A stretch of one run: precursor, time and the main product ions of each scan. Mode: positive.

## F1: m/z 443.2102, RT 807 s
(443.208,1.000), (371.261,0.220), (384.178,0.070), (390.276,0.050), (441.198,0.048), (372.269,0.048), (389.262,0.047), (385.160,0.033), (386.178,0.033), (335.253,0.027), (137.062,0.024), (425.228,0.024), (282.132,0.024), (302.221,0.023), (352.228,0.023), (336.132,0.023), (427.251,0.022), (311.078,0.021), (130.062,0.021), (334.193,0.019), (296.137,0.018), (283.111,0.018)

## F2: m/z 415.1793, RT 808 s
(356.142,1.000), (314.132,0.718), (297.105,0.338), (296.118,0.242), (373.167,0.213), (357.144,0.188), (315.132,0.143), (415.177,0.116), (144.079,0.115), (355.162,0.076), (269.103,0.075), (285.107,0.057), (397.169,0.050), (338.130,0.049), (298.111,0.045), (270.111,0.042), (299.113,0.041), (286.117,0.039), (374.174,0.036), (295.103,0.033), (300.110,0.030), (413.224,0.026)

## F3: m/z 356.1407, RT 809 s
(314.126,1.000), (293.155,0.899), (354.155,0.663), (287.158,0.563), (321.201,0.533), (260.096,0.442), (310.143,0.437), (323.186,0.377), (285.122,0.367), (295.097,0.362), (297.103,0.362), (338.195,0.362), (286.175,0.342), (337.182,0.327), (119.092,0.322), (273.116,0.317), (299.113,0.317), (340.173,0.317), (91.049,0.312), (107.053,0.307), (263.148,0.307), (270.160,0.292)

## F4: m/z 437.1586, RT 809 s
(435.109,1.000), (437.154,0.686), (369.086,0.444), (388.107,0.394), (387.099,0.388), (389.111,0.217), (417.089,0.189), (369.252,0.168), (130.068,0.166), (370.088,0.148), (407.167,0.104), (390.161,0.102), (351.220,0.083), (403.328,0.081), (372.144,0.072), (331.147,0.070), (387.259,0.065), (408.185,0.060), (379.144,0.058), (284.107,0.058), (420.312,0.057), (285.103,0.057)

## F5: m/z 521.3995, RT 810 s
(521.395,1.000), (503.396,0.130), (504.393,0.059), (483.364,0.056), (485.371,0.044), (519.386,0.044), (463.171,0.040), (278.109,0.034), (501.382,0.034), (360.143,0.033), (283.145,0.032), (318.123,0.032), (519.259,0.032), (459.199,0.029), (361.129,0.029), (506.304,0.029), (390.151,0.027), (309.094,0.026), (487.249,0.026), (504.161,0.026), (377.180,0.026), (465.357,0.026)

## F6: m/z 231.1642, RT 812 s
(144.085,1.000), (117.065,0.336), (115.055,0.332), (143.076,0.232), (145.086,0.121), (116.058,0.078), (91.051,0.058), (155.065,0.055), (118.067,0.051), (128.055,0.037), (127.056,0.032), (103.053,0.030), (142.067,0.026), (129.056,0.021)

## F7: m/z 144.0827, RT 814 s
(115.054,1.000), (90.043,0.706), (102.047,0.308), (91.051,0.273), (128.040,0.273), (118.072,0.252), (113.022,0.217), (114.019,0.210), (89.031,0.189), (112.042,0.119)

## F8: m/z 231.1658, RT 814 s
(144.085,1.000), (117.065,0.585), (115.055,0.572), (143.076,0.429), (145.086,0.184), (116.058,0.145), (91.051,0.116), (155.065,0.100), (118.067,0.085), (128.054,0.084), (127.055,0.071), (142.068,0.045), (103.054,0.045), (129.055,0.035)

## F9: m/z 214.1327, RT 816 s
(130.066,1.000), (115.055,0.866), (117.066,0.662), (103.054,0.632), (129.069,0.612), (116.056,0.572), (156.083,0.572), (118.057,0.398), (144.082,0.398), (154.066,0.383), (142.065,0.378), (91.052,0.333), (128.096,0.323), (104.050,0.239), (172.088,0.229), (109.061,0.219), (98.045,0.214), (121.065,0.204), (141.053,0.204), (180.128,0.154), (139.061,0.149), (186.121,0.114)

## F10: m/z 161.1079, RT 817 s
(118.059,1.000), (105.067,0.316), (130.068,0.271), (132.078,0.254), (93.039,0.243), (101.038,0.198), (120.051,0.186), (90.043,0.181), (106.078,0.164), (117.068,0.136), (131.010,0.107), (115.064,0.062), (142.937,0.051)

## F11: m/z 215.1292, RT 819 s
(130.069,1.000), (103.057,0.625), (128.060,0.511), (129.069,0.271), (156.083,0.246), (115.057,0.163), (102.045,0.131), (131.071,0.116), (144.076,0.103), (141.061,0.084), (157.077,0.079), (117.059,0.060), (145.097,0.057), (104.058,0.053), (116.057,0.050), (154.073,0.044), (197.769,0.035), (126.056,0.031), (158.091,0.029), (92.044,0.025), (98.126,0.025), (118.059,0.025)

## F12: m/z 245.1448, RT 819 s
(143.075,1.000), (117.056,0.690), (115.055,0.652), (103.057,0.544), (158.102,0.421), (129.073,0.324), (132.077,0.257), (130.078,0.239), (116.063,0.194), (104.048,0.188), (131.065,0.186), (144.075,0.178), (107.058,0.170), (118.066,0.154), (168.072,0.128), (154.099,0.125), (105.064,0.123), (109.111,0.115), (134.067,0.107), (128.077,0.101), (139.056,0.101), (202.144,0.097)

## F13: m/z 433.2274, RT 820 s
(130.067,1.000), (156.086,0.761), (129.071,0.316), (173.113,0.105), (131.071,0.087), (157.089,0.083), (144.084,0.061), (128.064,0.036), (146.093,0.027), (415.213,0.025), (172.101,0.024), (132.080,0.021)

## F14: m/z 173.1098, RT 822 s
(130.074,1.000), (103.053,0.833), (89.034,0.584), (117.059,0.487), (126.034,0.341), (113.042,0.319), (128.064,0.281), (129.061,0.265), (95.081,0.205), (104.065,0.205), (109.125,0.184), (115.052,0.184), (119.056,0.168), (156.084,0.162), (112.013,0.151), (128.932,0.092), (116.982,0.081), (102.044,0.043), (87.001,0.027)

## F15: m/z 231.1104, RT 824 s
(144.084,1.000), (115.055,0.791), (117.065,0.775), (143.077,0.281), (116.059,0.163), (118.069,0.146), (145.089,0.138), (91.052,0.118), (103.054,0.094), (128.056,0.093), (127.053,0.075), (155.063,0.060), (129.059,0.044), (114.089,0.031), (130.064,0.031), (104.052,0.030), (102.045,0.029), (170.098,0.027), (146.071,0.027), (142.065,0.025)

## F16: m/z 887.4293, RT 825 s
(456.217,1.000), (455.212,0.754), (457.211,0.259), (426.183,0.093), (441.187,0.064), (471.178,0.064), (335.136,0.057), (433.265,0.054), (466.310,0.053), (439.190,0.052), (487.208,0.050), (562.348,0.049), (458.204,0.048), (559.268,0.048), (372.089,0.047), (447.212,0.047), (285.108,0.045), (369.170,0.044), (467.284,0.044), (593.292,0.044), (687.291,0.044), (305.175,0.044)

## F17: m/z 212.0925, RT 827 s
(140.054,1.000), (113.042,0.571), (114.041,0.305), (115.059,0.278), (167.060,0.261), (141.058,0.175), (98.052,0.173), (158.058,0.130), (108.067,0.081), (95.035,0.078), (130.065,0.067), (91.051,0.066), (95.090,0.064), (142.053,0.062), (110.057,0.061), (121.079,0.057), (99.067,0.053), (169.104,0.053), (116.056,0.051), (166.063,0.049), (94.998,0.048), (89.031,0.045)

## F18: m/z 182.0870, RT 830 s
(110.059,1.000), (107.077,0.631), (140.071,0.447), (164.073,0.301), (106.078,0.281), (108.074,0.267), (103.052,0.219), (93.073,0.199), (120.044,0.199), (96.036,0.194), (137.085,0.194), (94.058,0.184), (129.998,0.175), (141.076,0.170), (111.117,0.160), (117.034,0.160), (92.046,0.155), (109.081,0.155), (89.028,0.151), (97.064,0.146), (132.081,0.141), (134.112,0.141)

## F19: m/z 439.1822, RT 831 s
(439.184,1.000), (369.249,0.634), (371.258,0.412), (387.257,0.257), (351.241,0.243), (353.247,0.213), (128.049,0.161), (437.283,0.142), (370.247,0.131), (388.241,0.094), (405.282,0.090), (421.160,0.087), (105.072,0.083), (352.244,0.082), (298.183,0.070), (107.099,0.070), (402.216,0.064), (423.149,0.063), (278.104,0.057), (294.144,0.055), (297.097,0.055), (323.235,0.054)

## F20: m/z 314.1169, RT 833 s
(314.114,1.000), (268.106,0.769), (296.107,0.480), (140.049,0.184), (297.113,0.111), (167.064,0.088), (269.110,0.078), (130.074,0.074), (270.084,0.070), (295.147,0.053), (115.053,0.042), (128.055,0.038), (312.088,0.029), (95.053,0.027), (141.053,0.026), (278.101,0.025), (267.188,0.024), (312.306,0.024), (91.054,0.022), (298.181,0.022), (103.059,0.021), (126.069,0.020)

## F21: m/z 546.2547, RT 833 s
(487.223,1.000), (546.255,0.912), (285.105,0.467), (488.218,0.293), (284.099,0.221), (340.144,0.127), (271.127,0.104), (283.127,0.102), (298.138,0.100), (269.109,0.093), (428.178,0.088), (286.113,0.086), (273.108,0.082), (282.118,0.081), (489.223,0.071), (281.114,0.064), (344.146,0.058), (531.390,0.056), (255.090,0.054), (310.159,0.051), (475.223,0.050), (429.178,0.045)

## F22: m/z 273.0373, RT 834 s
(116.052,1.000), (129.994,0.341), (144.048,0.309), (117.056,0.267), (111.985,0.198), (271.092,0.154), (89.036,0.149), (134.063,0.145), (130.091,0.077), (104.052,0.062), (107.058,0.056), (90.045,0.052), (115.053,0.050), (99.046,0.049), (91.051,0.048), (109.106,0.048), (131.071,0.047), (186.058,0.047), (131.993,0.045), (137.043,0.045), (110.059,0.044), (138.055,0.044)

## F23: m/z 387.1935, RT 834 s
(371.256,1.000), (353.245,0.686), (335.237,0.531), (297.121,0.347), (369.215,0.277), (327.117,0.250), (370.169,0.216), (107.098,0.194), (385.212,0.190), (385.330,0.184), (370.269,0.177), (333.216,0.167), (347.117,0.163), (328.112,0.160), (109.069,0.153), (298.114,0.148), (271.182,0.138), (317.216,0.128), (338.105,0.128), (311.124,0.121), (329.137,0.117), (352.129,0.112)

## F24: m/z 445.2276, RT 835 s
(443.230,1.000), (354.254,0.910), (443.170,0.886), (372.266,0.753), (269.109,0.633), (326.140,0.548), (256.120,0.538), (427.181,0.533), (285.218,0.505), (335.228,0.505), (285.106,0.486), (130.070,0.481), (282.139,0.481), (330.162,0.476), (143.093,0.462), (293.118,0.429), (271.107,0.414), (311.139,0.395), (106.092,0.391), (337.262,0.376), (368.121,0.376), (401.245,0.367)

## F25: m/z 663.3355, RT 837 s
(445.232,1.000), (446.234,0.314), (461.228,0.257), (427.222,0.135), (231.115,0.107), (462.228,0.102), (428.236,0.084), (368.177,0.072), (327.159,0.059), (114.056,0.058), (326.159,0.053), (118.068,0.048), (386.202,0.047), (189.105,0.046), (144.085,0.045), (130.065,0.041), (447.242,0.041), (171.088,0.035), (270.091,0.032), (146.071,0.032), (443.206,0.028), (463.232,0.027)

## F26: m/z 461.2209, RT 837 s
(459.193,1.000), (459.275,0.667), (445.312,0.370), (271.103,0.298), (285.116,0.281), (423.384,0.281), (91.047,0.268), (384.183,0.263), (400.198,0.252), (259.093,0.247), (287.129,0.228), (402.210,0.228), (307.116,0.225), (333.186,0.225), (357.161,0.217), (370.130,0.217), (401.222,0.214), (268.129,0.212), (296.105,0.212), (431.191,0.209), (144.083,0.198), (286.134,0.198)

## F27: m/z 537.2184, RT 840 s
(537.216,1.000), (279.193,0.124), (535.201,0.119), (478.173,0.105), (297.161,0.088), (521.222,0.074), (337.168,0.071), (332.126,0.062), (335.119,0.060), (331.106,0.057), (387.248,0.056), (333.115,0.055), (292.052,0.052), (317.147,0.050), (518.236,0.045), (341.140,0.044), (439.334,0.042), (319.143,0.041), (479.156,0.040), (130.063,0.039), (520.174,0.038), (476.173,0.038)

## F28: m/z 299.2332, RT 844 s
(281.167,1.000), (129.071,0.454), (282.172,0.201), (156.094,0.161), (128.062,0.117), (130.067,0.115), (145.132,0.079), (157.088,0.077), (105.080,0.074), (91.064,0.064), (283.174,0.064), (283.083,0.062), (119.078,0.051), (269.174,0.051), (107.085,0.050), (143.876,0.048), (258.245,0.048), (284.173,0.047), (290.089,0.045), (144.086,0.043), (222.144,0.043), (265.156,0.043)

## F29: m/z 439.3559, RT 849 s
(421.348,1.000), (299.233,0.879), (387.256,0.732), (369.249,0.585), (437.282,0.402), (371.264,0.303), (351.238,0.274), (408.194,0.255), (422.354,0.255), (352.202,0.227), (388.262,0.206), (370.247,0.188), (421.212,0.180), (300.240,0.178), (419.318,0.177), (353.166,0.169), (291.191,0.151), (425.302,0.149), (420.170,0.131), (276.219,0.128), (365.244,0.125), (380.139,0.123)

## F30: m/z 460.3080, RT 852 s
(299.227,1.000), (300.240,0.833), (340.276,0.828), (422.354,0.611), (271.121,0.508), (288.158,0.459), (339.264,0.456), (306.168,0.398), (403.219,0.394), (302.115,0.334), (270.146,0.308), (332.163,0.270), (443.182,0.269), (130.069,0.262), (424.283,0.253), (330.148,0.243), (255.090,0.239), (341.269,0.220), (256.100,0.219), (442.183,0.208), (128.103,0.201), (421.341,0.196)

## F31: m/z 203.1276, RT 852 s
(115.054,1.000), (117.063,0.730), (144.082,0.501), (143.069,0.311), (91.054,0.282), (130.061,0.253), (116.057,0.243), (103.056,0.236), (102.048,0.102), (140.050,0.079), (131.064,0.076), (141.107,0.074), (94.061,0.072), (128.060,0.069), (142.158,0.068), (108.078,0.066), (129.064,0.065), (132.069,0.063), (161.111,0.060), (104.066,0.059), (105.068,0.059), (142.068,0.059)

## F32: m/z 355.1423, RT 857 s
(266.093,1.000), (353.234,0.191), (267.096,0.179), (167.062,0.138), (317.208,0.090), (185.076,0.079), (319.198,0.069), (339.201,0.063), (312.145,0.048), (297.136,0.047), (113.060,0.045), (293.206,0.043), (107.061,0.041), (337.141,0.037), (284.118,0.036), (91.053,0.036), (271.117,0.036), (275.198,0.035), (311.138,0.034), (293.110,0.033), (313.070,0.033), (329.104,0.032)

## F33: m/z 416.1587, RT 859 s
(130.067,1.000), (380.316,0.787), (156.081,0.413), (104.107,0.366), (128.054,0.338), (320.136,0.313), (299.111,0.290), (362.319,0.258), (129.070,0.231), (316.143,0.182), (258.198,0.178), (261.096,0.166), (414.298,0.152), (287.123,0.144), (302.127,0.132), (398.327,0.111), (95.084,0.102), (269.114,0.090), (215.112,0.086), (356.157,0.086), (300.111,0.085), (285.134,0.084)

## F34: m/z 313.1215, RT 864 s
(275.196,1.000), (284.193,0.422), (276.207,0.404), (295.223,0.391), (130.070,0.265), (105.065,0.258), (311.129,0.236), (296.218,0.232), (109.084,0.207), (267.132,0.182), (293.232,0.160), (131.065,0.159), (118.067,0.135), (254.078,0.128), (133.113,0.126), (285.217,0.117), (117.066,0.114), (103.042,0.103), (281.104,0.096), (107.093,0.094), (132.055,0.092), (282.158,0.088)

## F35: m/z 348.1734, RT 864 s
(144.084,1.000), (109.096,0.957), (277.215,0.840), (293.215,0.598), (146.066,0.543), (145.088,0.480), (117.071,0.434), (147.062,0.426), (118.062,0.398), (269.095,0.398), (288.155,0.398), (278.208,0.395), (104.058,0.383), (130.068,0.379), (330.174,0.352), (275.199,0.348), (97.060,0.320), (296.224,0.320), (115.067,0.309), (160.077,0.305), (131.089,0.297), (92.061,0.277)

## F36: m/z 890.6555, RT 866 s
(413.292,1.000), (412.290,0.984), (467.324,0.976), (466.321,0.691), (874.628,0.651), (875.634,0.642), (338.262,0.501), (337.252,0.411), (414.297,0.371), (430.301,0.321), (355.283,0.307), (484.353,0.276), (354.284,0.267), (431.308,0.255), (468.336,0.251), (876.643,0.241), (408.310,0.239), (483.350,0.227), (432.300,0.185), (409.320,0.141), (449.311,0.138), (320.251,0.121)

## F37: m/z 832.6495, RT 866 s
(408.314,1.000), (354.281,0.872), (816.624,0.676), (409.319,0.675), (355.285,0.538), (337.256,0.428), (815.620,0.327), (372.294,0.240), (817.628,0.237), (338.259,0.216), (373.295,0.139), (410.321,0.113), (319.243,0.111), (390.303,0.095), (356.288,0.092), (425.342,0.079), (391.309,0.059), (320.250,0.059), (426.347,0.053), (818.629,0.038), (339.263,0.032), (374.300,0.031)

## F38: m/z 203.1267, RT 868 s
(115.055,1.000), (144.081,0.500), (117.064,0.435), (116.061,0.225), (91.051,0.204), (143.075,0.152), (89.036,0.133), (105.067,0.127), (127.060,0.120), (129.055,0.117), (128.055,0.093), (130.085,0.073), (118.060,0.070), (103.057,0.054), (140.058,0.054), (145.088,0.051), (102.034,0.050), (93.051,0.048), (98.104,0.048), (107.075,0.044), (160.122,0.044), (92.059,0.041)

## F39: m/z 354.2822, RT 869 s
(337.255,1.000), (307.148,0.716), (319.247,0.493), (338.260,0.281), (105.065,0.253), (352.199,0.234), (320.144,0.213), (143.093,0.182), (91.057,0.173), (295.223,0.173), (336.204,0.168), (284.121,0.159), (95.084,0.144), (320.250,0.144), (119.093,0.138), (295.107,0.126), (306.141,0.108), (335.125,0.102), (297.121,0.096), (109.068,0.090), (275.151,0.090), (100.068,0.088)

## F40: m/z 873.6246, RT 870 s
(372.289,1.000), (337.253,0.886), (469.238,0.733), (354.270,0.578), (467.202,0.547), (467.326,0.536), (409.331,0.512), (413.304,0.484), (338.256,0.453), (468.314,0.439), (408.323,0.436), (468.208,0.429), (430.301,0.426), (412.302,0.391), (355.305,0.294), (452.230,0.280), (412.196,0.266), (466.326,0.263), (414.281,0.260), (427.255,0.218), (391.317,0.214), (449.305,0.214)

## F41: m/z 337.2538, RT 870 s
(291.112,1.000), (335.223,0.776), (299.238,0.755), (310.143,0.643), (266.112,0.545), (319.257,0.497), (97.014,0.462), (318.149,0.434), (281.219,0.413), (130.069,0.357), (309.183,0.357), (282.296,0.343), (295.216,0.343), (297.121,0.343), (311.091,0.336), (274.179,0.329), (306.197,0.329), (327.188,0.322), (282.121,0.315), (113.010,0.301), (123.080,0.301), (294.304,0.301)

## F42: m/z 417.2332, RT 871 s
(156.085,1.000), (130.070,0.293), (415.207,0.263), (129.071,0.157), (144.083,0.151), (273.160,0.126), (387.172,0.105), (215.122,0.105), (313.135,0.084), (157.086,0.082), (128.063,0.071), (386.147,0.067), (297.124,0.047), (155.082,0.046), (388.178,0.043), (143.076,0.042), (359.138,0.042), (154.074,0.038), (327.116,0.036), (281.126,0.034), (173.123,0.030), (285.147,0.030)

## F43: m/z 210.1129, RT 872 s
(115.057,1.000), (116.055,0.345), (117.056,0.245), (91.050,0.208), (118.068,0.191), (89.032,0.122), (114.080,0.121), (140.070,0.105), (104.052,0.094), (105.075,0.084), (119.079,0.076), (129.049,0.073), (168.100,0.069), (141.058,0.066), (135.084,0.063), (90.040,0.062), (166.074,0.062), (99.089,0.061), (124.019,0.059), (102.053,0.058), (128.070,0.055), (125.107,0.054)

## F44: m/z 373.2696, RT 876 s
(355.266,1.000), (373.270,0.629), (356.266,0.327), (105.069,0.267), (337.251,0.198), (354.265,0.124), (119.087,0.122), (263.099,0.091), (353.260,0.091), (371.154,0.083), (107.083,0.081), (319.233,0.077), (338.279,0.075), (91.055,0.074), (301.201,0.074), (117.065,0.072), (109.032,0.070), (357.237,0.066), (326.089,0.063), (273.134,0.057), (144.079,0.055), (281.104,0.050)

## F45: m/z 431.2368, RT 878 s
(144.085,1.000), (170.103,0.376), (130.068,0.195), (155.077,0.183), (143.083,0.131), (128.065,0.096), (229.137,0.091), (429.288,0.069), (158.099,0.063), (129.071,0.054), (171.099,0.051), (415.240,0.050), (117.063,0.050), (314.151,0.049), (397.249,0.043), (413.203,0.042), (373.159,0.037), (115.057,0.032), (356.137,0.030), (154.065,0.030), (296.117,0.030), (319.156,0.029)

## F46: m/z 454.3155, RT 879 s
(383.264,1.000), (365.266,0.463), (337.257,0.404), (355.267,0.301), (419.317,0.276), (452.285,0.266), (401.285,0.245), (385.275,0.244), (437.328,0.239), (356.270,0.231), (347.228,0.206), (319.237,0.205), (287.212,0.198), (384.259,0.196), (396.154,0.158), (421.350,0.153), (321.126,0.145), (366.255,0.144), (95.011,0.139), (390.092,0.139), (285.172,0.131), (420.301,0.125)

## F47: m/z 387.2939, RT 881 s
(353.257,1.000), (371.247,0.503), (328.148,0.385), (337.170,0.323), (283.110,0.309), (317.224,0.284), (346.140,0.275), (297.137,0.263), (287.204,0.252), (351.247,0.238), (105.074,0.236), (368.238,0.233), (271.155,0.220), (385.198,0.206), (130.077,0.197), (91.047,0.194), (369.242,0.194), (275.213,0.192), (326.124,0.190), (335.219,0.190), (311.129,0.183), (259.171,0.181)

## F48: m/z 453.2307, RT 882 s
(453.233,1.000), (401.282,0.264), (383.266,0.244), (451.264,0.231), (337.258,0.213), (437.345,0.115), (105.072,0.110), (306.117,0.102), (316.144,0.101), (100.070,0.099), (419.314,0.095), (319.161,0.089), (289.216,0.088), (395.252,0.086), (367.289,0.083), (97.068,0.081), (417.168,0.080), (330.165,0.079), (435.210,0.076), (436.367,0.076), (433.290,0.075), (291.262,0.073)

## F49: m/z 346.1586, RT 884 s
(287.120,1.000), (288.127,0.291), (274.113,0.127), (285.111,0.094), (130.068,0.070), (268.099,0.053), (269.112,0.052), (289.137,0.051), (101.058,0.049), (270.108,0.045), (293.214,0.044), (105.070,0.043), (273.105,0.041), (115.057,0.040), (275.135,0.035), (286.124,0.030), (114.052,0.029), (257.109,0.028), (271.091,0.028), (344.179,0.025), (327.201,0.023), (103.058,0.022)

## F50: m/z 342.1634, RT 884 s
(283.124,1.000), (342.166,0.429), (281.112,0.275), (282.112,0.272), (284.130,0.261), (256.104,0.158), (268.102,0.119), (291.197,0.071), (255.092,0.067), (340.163,0.059), (269.109,0.052), (310.221,0.051), (266.108,0.046), (257.117,0.042), (253.082,0.041), (280.095,0.040), (254.087,0.038), (289.208,0.035), (128.064,0.033), (297.169,0.033), (115.072,0.031), (284.029,0.031)

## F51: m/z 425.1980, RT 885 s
(425.198,1.000), (353.249,0.952), (371.262,0.879), (372.273,0.241), (335.233,0.177), (354.258,0.171), (389.264,0.119), (373.273,0.113), (355.265,0.073), (370.241,0.067), (131.088,0.066), (385.169,0.059), (314.154,0.056), (95.079,0.049), (271.173,0.049), (336.254,0.049), (369.238,0.048), (107.087,0.046), (423.301,0.046), (99.051,0.043), (119.085,0.042), (361.219,0.040)

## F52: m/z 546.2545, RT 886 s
(285.104,1.000), (342.162,0.433), (287.118,0.259), (346.158,0.243), (546.257,0.219), (286.109,0.200), (284.097,0.196), (487.220,0.196), (283.115,0.180), (344.142,0.094), (488.220,0.071), (343.168,0.067), (256.100,0.065), (273.108,0.051), (257.108,0.050), (269.109,0.049), (268.098,0.048), (347.158,0.039), (274.111,0.035), (288.121,0.034), (345.146,0.028), (255.094,0.028)

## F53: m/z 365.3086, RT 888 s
(288.163,1.000), (347.200,0.568), (107.083,0.534), (105.068,0.522), (347.292,0.490), (307.111,0.324), (101.058,0.285), (130.071,0.279), (109.095,0.254), (363.174,0.223), (289.133,0.213), (338.175,0.213), (108.080,0.208), (115.053,0.202), (348.298,0.188), (111.087,0.179), (329.282,0.177), (93.068,0.159), (260.103,0.125), (293.234,0.121), (247.146,0.105), (294.157,0.105)

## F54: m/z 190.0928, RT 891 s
(103.052,1.000), (143.078,0.464), (118.071,0.452), (115.042,0.411), (106.057,0.315), (134.065,0.274), (96.073,0.262), (144.103,0.262), (105.063,0.238), (128.061,0.238), (130.066,0.232), (104.051,0.226), (153.040,0.208), (119.082,0.196), (99.044,0.185), (117.031,0.101), (127.085,0.095), (142.123,0.095), (116.049,0.089)

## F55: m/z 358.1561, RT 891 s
(358.159,1.000), (128.052,0.954), (129.055,0.278), (156.050,0.245), (299.120,0.204), (316.147,0.081), (287.119,0.054), (300.125,0.042), (146.063,0.035), (133.055,0.035), (130.060,0.033), (157.053,0.026), (317.151,0.021)

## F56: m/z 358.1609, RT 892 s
(128.052,1.000), (358.159,0.632), (129.055,0.332), (156.050,0.202), (299.120,0.135), (316.146,0.058), (287.120,0.039), (130.061,0.035), (146.066,0.029), (300.124,0.027), (157.052,0.026), (133.055,0.025), (101.038,0.024)

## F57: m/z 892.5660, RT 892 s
(536.419,1.000), (535.414,0.664), (537.422,0.521), (482.389,0.300), (481.385,0.160), (358.153,0.153), (483.396,0.094), (338.260,0.084), (557.407,0.079), (538.265,0.077), (500.399,0.069), (359.162,0.067), (337.254,0.064), (538.419,0.062), (499.384,0.054), (518.435,0.052), (519.423,0.045), (145.137,0.038), (339.274,0.035), (517.408,0.034), (537.228,0.030), (320.238,0.029)

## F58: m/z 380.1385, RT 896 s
(266.094,1.000), (361.215,0.479), (323.191,0.402), (267.098,0.295), (321.119,0.247), (106.064,0.226), (345.105,0.226), (108.043,0.199), (301.201,0.188), (289.182,0.179), (213.071,0.173), (144.095,0.170), (296.111,0.167), (378.234,0.167), (365.156,0.164), (253.278,0.161), (107.085,0.158), (281.109,0.158), (287.118,0.158), (103.052,0.155), (294.162,0.155), (362.148,0.149)

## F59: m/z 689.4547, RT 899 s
(358.155,1.000), (314.223,0.757), (454.341,0.384), (315.226,0.361), (359.157,0.344), (436.328,0.276), (531.326,0.176), (455.351,0.149), (437.342,0.131), (283.110,0.128), (389.258,0.112), (353.244,0.098), (279.082,0.093), (316.236,0.089), (284.109,0.087), (360.150,0.086), (687.361,0.080), (280.083,0.072), (355.236,0.072), (283.195,0.071), (281.094,0.064), (280.205,0.063)

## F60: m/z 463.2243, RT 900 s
(386.199,1.000), (306.132,0.749), (461.306,0.749), (353.251,0.743), (335.244,0.732), (371.259,0.687), (319.093,0.564), (334.112,0.436), (321.174,0.413), (262.088,0.408), (400.275,0.380), (286.130,0.369), (358.161,0.369), (417.167,0.369), (261.079,0.363), (429.276,0.363), (109.109,0.357), (351.238,0.352), (403.160,0.352), (445.219,0.341), (266.092,0.335), (431.286,0.335)

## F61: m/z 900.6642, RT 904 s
(495.393,1.000), (494.388,0.698), (496.395,0.489), (441.360,0.426), (440.358,0.325), (442.364,0.222), (497.391,0.109), (480.335,0.098), (337.257,0.097), (459.367,0.085), (426.299,0.075), (104.107,0.068), (477.377,0.063), (338.257,0.057), (460.364,0.053), (478.387,0.038), (443.369,0.037), (458.371,0.037), (476.388,0.037), (496.222,0.034), (339.267,0.030), (319.249,0.026)

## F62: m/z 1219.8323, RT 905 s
(813.559,1.000), (353.251,0.645), (814.563,0.572), (389.274,0.548), (371.263,0.389), (354.255,0.189), (815.564,0.176), (390.276,0.162), (335.240,0.134), (372.265,0.101), (271.174,0.037), (336.245,0.033), (816.568,0.033), (355.257,0.024), (317.227,0.021)

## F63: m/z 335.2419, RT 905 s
(335.243,1.000), (317.228,0.793), (279.226,0.399), (318.234,0.381), (280.231,0.240), (105.070,0.156), (291.207,0.139), (277.107,0.134), (143.079,0.118), (263.188,0.107), (289.209,0.101), (257.118,0.091), (275.179,0.082), (292.192,0.082), (309.669,0.079), (319.250,0.079), (293.202,0.077), (277.196,0.076), (300.226,0.073), (103.052,0.070), (179.111,0.070), (261.079,0.070)

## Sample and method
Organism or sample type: Micromonospora craterilacus
Mass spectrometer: micrOTOF-Q II
Study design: Marine bacterial isolates were grown in A1 liquid medium and extracted with ethyl acetate for molecular networking. The runs cover different isolates plus a medium control.
Preparation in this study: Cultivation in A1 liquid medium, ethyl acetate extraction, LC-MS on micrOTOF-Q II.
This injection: medium: A1 liquid medium; extract: ethyl acetate; material: culture extract
Study: Dataset Creation from GNPS Molcular Networking - LOTE03
